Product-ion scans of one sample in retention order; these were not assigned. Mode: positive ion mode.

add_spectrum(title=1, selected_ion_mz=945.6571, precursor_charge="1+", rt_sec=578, moz=np.array([945.657,184.073,125.000,86.097]), y=np.array([0.07,1.00,0.12,0.19]))

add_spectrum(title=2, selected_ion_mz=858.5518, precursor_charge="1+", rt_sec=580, moz=np.array([858.554,184.073,125.000,86.097]), y=np.array([0.12,1.00,0.10,0.17]))

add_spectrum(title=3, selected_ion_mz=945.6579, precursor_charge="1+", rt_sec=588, moz=np.array([945.657,184.073,125.000,86.097]), y=np.array([0.09,1.00,0.11,0.18]))

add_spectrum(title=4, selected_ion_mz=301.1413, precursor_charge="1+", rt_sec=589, moz=np.array([301.141,106.065,91.936,89.060,59.061]), y=np.array([1.00,0.10,0.06,0.02,0.01]))

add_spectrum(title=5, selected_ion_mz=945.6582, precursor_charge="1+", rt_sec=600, moz=np.array([945.661,184.073,125.000,86.097]), y=np.array([0.08,1.00,0.12,0.16]))

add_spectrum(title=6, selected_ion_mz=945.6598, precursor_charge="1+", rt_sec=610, moz=np.array([945.658,184.073,125.000,86.097]), y=np.array([0.08,1.00,0.10,0.18]))

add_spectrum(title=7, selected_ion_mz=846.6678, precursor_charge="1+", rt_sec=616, moz=np.array([788.616,184.073,125.000,86.097,59.061]), y=np.array([0.14,1.00,0.08,0.16,0.04]))

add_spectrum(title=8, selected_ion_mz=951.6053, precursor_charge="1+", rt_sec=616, moz=np.array([951.599,185.077,184.073,125.000,86.097]), y=np.array([0.06,0.06,1.00,0.11,0.19]))

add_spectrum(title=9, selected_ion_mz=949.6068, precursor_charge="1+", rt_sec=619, moz=np.array([949.599,184.073,125.000,86.097]), y=np.array([0.07,1.00,0.10,0.17]))

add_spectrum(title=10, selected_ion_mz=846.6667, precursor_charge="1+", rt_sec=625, moz=np.array([789.617,788.615,184.073,125.000,86.097]), y=np.array([0.05,0.18,1.00,0.09,0.14]))

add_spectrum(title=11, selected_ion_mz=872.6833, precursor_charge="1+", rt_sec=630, moz=np.array([815.634,814.631,184.073,125.000,86.097]), y=np.array([0.06,0.17,1.00,0.09,0.16]))

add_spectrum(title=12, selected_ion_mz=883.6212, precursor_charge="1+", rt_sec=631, moz=np.array([883.621,184.073,125.000,86.097]), y=np.array([0.05,1.00,0.10,0.17]))

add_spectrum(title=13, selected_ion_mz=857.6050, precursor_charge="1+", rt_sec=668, moz=np.array([184.073,125.000,86.097]), y=np.array([1.00,0.11,0.17]))

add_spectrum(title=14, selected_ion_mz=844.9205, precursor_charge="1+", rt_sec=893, moz=np.array([844.919,578.660,59.061]), y=np.array([0.84,0.06,1.00]))

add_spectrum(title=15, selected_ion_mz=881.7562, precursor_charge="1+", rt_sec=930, moz=np.array([881.754,599.501,580.533,579.529,184.074,135.116,127.841,109.102,102.128,97.102,95.086,88.113,83.086,81.070,71.086,69.071,67.055]), y=np.array([1.00,0.10,0.09,0.09,0.10,0.06,0.05,0.09,0.10,0.07,0.20,0.12,0.08,0.19,0.09,0.21,0.09]))

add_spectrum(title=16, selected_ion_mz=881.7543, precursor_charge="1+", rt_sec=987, moz=np.array([881.752,802.650,603.529,492.552,373.875,279.017,256.930,216.261,184.074,111.118,109.101,104.046,95.086,90.977,85.102,81.070,80.949,69.070,67.055]), y=np.array([1.00,0.07,0.07,0.05,0.07,0.06,0.05,0.06,0.06,0.05,0.07,0.05,0.09,0.08,0.05,0.11,0.05,0.07,0.08]))

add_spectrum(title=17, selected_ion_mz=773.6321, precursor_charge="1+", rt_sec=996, moz=np.array([383.203,226.951,216.923,184.074,158.964,90.977,80.948,59.061]), y=np.array([0.11,0.06,0.05,0.11,0.05,0.12,0.05,1.00]))

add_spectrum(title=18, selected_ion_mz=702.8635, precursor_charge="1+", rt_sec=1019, moz=np.array([544.035,430.914,362.925,272.826,226.951,184.074,158.964,90.977]), y=np.array([0.05,0.33,0.27,0.05,1.00,0.08,0.68,0.87]))

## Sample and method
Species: Homo sapiens
Study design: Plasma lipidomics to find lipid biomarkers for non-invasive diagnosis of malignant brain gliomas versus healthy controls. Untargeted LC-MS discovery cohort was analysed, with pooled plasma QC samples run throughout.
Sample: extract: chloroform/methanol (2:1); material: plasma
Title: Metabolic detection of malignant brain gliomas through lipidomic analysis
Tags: Malignant brain gliomas, Lipidomics
Accession: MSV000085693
